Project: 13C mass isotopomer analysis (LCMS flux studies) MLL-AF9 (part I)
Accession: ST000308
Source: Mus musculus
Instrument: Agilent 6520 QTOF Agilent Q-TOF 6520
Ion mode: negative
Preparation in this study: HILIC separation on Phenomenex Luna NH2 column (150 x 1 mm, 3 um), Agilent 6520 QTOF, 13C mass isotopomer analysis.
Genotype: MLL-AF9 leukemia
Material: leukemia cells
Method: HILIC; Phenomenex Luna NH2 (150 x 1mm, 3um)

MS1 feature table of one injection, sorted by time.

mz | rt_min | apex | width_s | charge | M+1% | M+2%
796.546 | 8.04 | 1.6e3 | 19 | - | - | -
198.953 | 8.06 | 1.7e3 | 31 | - | - | -
864.559 | 8.07 | 4.1e3 | 65 | - | - | -
649.471 | 8.07 | 1.9e3 | 51 | - | - | -
834.530 | 8.07 | 1.4e3 | 12 | - | - | -
251.104 | 8.07 | 1.4e3 | 26 | - | - | -
330.080 | 8.07 | 1.4e3 | 18 | - | - | -
321.124 | 8.07 | 1.3e3 | 19 | - | - | -
806.544 | 8.09 | 3.7e3 | 10 | - | - | -
208.934 | 8.09 | 2.9e3 | 36 | - | - | -
829.572 | 8.09 | 2.4e3 | 62 | - | - | -
198.987 | 8.09 | 1.5e3 | 14 | - | - | -
289.058 | 8.09 | 1.3e3 | 7 | - | - | -
823.591 | 8.11 | 1.4e3 | 8 | - | - | -
331.097 | 8.11 | 1.2e3 | 16 | - | - | -
320.124 | 8.12 | 5.4e3 | 36 | - | - | -
828.580 | 8.12 | 4.8e3 | 111 | - | - | -
820.634 | 8.12 | 4.2e3 | 13 | 1 | 75 | -
327.032 | 8.12 | 3.5e3 | 36 | - | - | -
465.140 | 8.12 | 2.7e3 | 11 | - | - | -
750.544 | 8.12 | 2.0e3 | 63 | - | - | -
662.534 | 8.12 | 1.6e3 | 55 | - | - | -
620.442 | 8.12 | 1.4e3 | 13 | - | - | -
734.519 | 8.12 | 1.2e3 | 10 | - | - | -
631.504 | 8.14 | 3.0e3 | 52 | 1 | 47 | -
674.485 | 8.14 | 2.6e3 | 53 | - | - | -
871.571 | 8.14 | 2.5e3 | 135 | - | - | -
261.055 | 8.14 | 2.4e3 | 51 | - | - | -
889.588 | 8.14 | 2.1e3 | 35 | - | - | -
326.035 | 8.14 | 1.7e3 | 77 | - | - | -
392.960 | 8.14 | 1.5e3 | 18 | - | - | -
850.645 | 8.14 | 1.5e3 | 8 | 1 | 56 | -
330.924 | 8.14 | 1.5e3 | 11 | - | - | -
252.965 | 8.14 | 1.4e3 | 14 | - | - | -
821.556 | 8.16 | 5.0e3 | 94 | - | - | -
501.098 | 8.16 | 4.8e3 | 188 | 1 | 44 | -
633.494 | 8.16 | 3.6e3 | 48 | - | - | -
822.596 | 8.16 | 3.1e3 | 32 | - | - | -
465.157 | 8.16 | 2.4e3 | 10 | - | - | -
908.540 | 8.16 | 1.8e3 | 26 | - | - | -
395.273 | 8.16 | 1.7e3 | 57 | - | - | -
154.945 | 8.16 | 1.5e3 | 30 | - | - | -
445.134 | 8.16 | 1.4e3 | 18 | - | - | -
723.502 | 8.16 | 1.3e3 | 61 | - | - | -
620.450 | 8.16 | 1.3e3 | 8 | - | - | -
249.032 | 8.17 | 5.3e3 | 20 | - | - | -
619.435 | 8.17 | 2.8e3 | 54 | - | - | -
173.091 | 8.17 | 2.1e3 | 18 | - | - | -
226.966 | 8.17 | 1.8e3 | 14 | - | - | -
388.130 | 8.17 | 1.5e3 | 15 | - | - | -
801.566 | 8.17 | 1.4e3 | 50 | - | - | -
513.153 | 8.17 | 1.4e3 | 18 | - | - | -
345.089 | 8.19 | 2.8e3 | 36 | - | - | -
286.930 | 8.19 | 2.3e3 | 11 | - | - | -
269.978 | 8.19 | 2.2e3 | 14 | - | - | -
812.521 | 8.19 | 1.5e3 | 59 | - | - | -
303.051 | 8.19 | 1.4e3 | 8 | - | - | -
394.279 | 8.19 | 1.2e3 | 58 | - | - | -
293.033 | 8.21 | 5.7e3 | 10 | - | - | -
198.990 | 8.21 | 4.2e3 | 9 | - | - | -
849.637 | 8.21 | 2.7e3 | 20 | - | - | -
402.964 | 8.21 | 1.6e3 | 10 | - | - | -
667.597 | 8.21 | 1.4e3 | 104 | - | - | -
278.111 | 8.21 | 1.4e3 | 24 | - | - | -
580.153 | 8.21 | 1.4e3 | 34 | - | - | -
304.943 | 8.21 | 1.3e3 | 12 | - | - | -
309.081 | 8.22 | 4.5e3 | 34 | 1 | 22 | -
932.555 | 8.22 | 3.7e3 | 20 | - | - | -
217.116 | 8.22 | 3.5e3 | 17 | - | - | -
958.570 | 8.22 | 3.1e3 | 23 | - | - | -
907.538 | 8.22 | 3.1e3 | 21 | - | - | -
849.650 | 8.22 | 2.8e3 | 49 | - | - | -
982.571 | 8.22 | 2.6e3 | 24 | - | - | -
503.168 | 8.22 | 2.6e3 | 26 | - | - | -
762.530 | 8.22 | 1.7e3 | 9 | - | - | -
455.315 | 8.22 | 1.6e3 | 10 | - | - | -
734.508 | 8.22 | 1.5e3 | 5 | - | - | -
308.088 | 8.22 | 1.3e3 | 7 | - | - | -
74.024 | 8.24 | 3.7e3 | 25 | - | - | -
581.147 | 8.24 | 3.6e3 | 34 | - | - | -
392.118 | 8.24 | 2.9e3 | 14 | - | - | -
872.576 | 8.24 | 2.9e3 | 39 | - | - | -
138.970 | 8.26 | 1.7e3 | 9 | - | - | -
280.980 | 8.26 | 1.7e3 | 33 | - | - | -
406.161 | 8.26 | 1.2e3 | 5 | - | - | -
130.989 | 8.27 | 1.4e3 | 33 | - | - | -
582.151 | 8.29 | 1.5e3 | 41 | - | - | -
308.085 | 8.29 | 1.4e3 | 32 | - | - | -
788.527 | 8.29 | 1.2e3 | 14 | - | - | -
626.535 | 8.31 | 3.2e3 | 20 | 1 | 42 | -
805.571 | 8.31 | 2.5e3 | 6 | - | - | -
271.099 | 8.34 | 1.9e3 | 15 | - | - | -
852.611 | 8.34 | 1.4e3 | 41 | - | - | -
893.495 | 8.34 | 1.4e3 | 83 | - | - | -
419.086 | 8.36 | 1.5e3 | 27 | - | - | -
715.517 | 8.37 | 1.6e3 | 23 | - | - | -
495.187 | 8.39 | 2.8e3 | 22 | - | - | -
217.115 | 8.39 | 2.4e3 | 12 | - | - | -
760.510 | 8.39 | 1.8e3 | 14 | - | - | -
465.146 | 8.42 | 2.6e3 | 12 | - | - | -
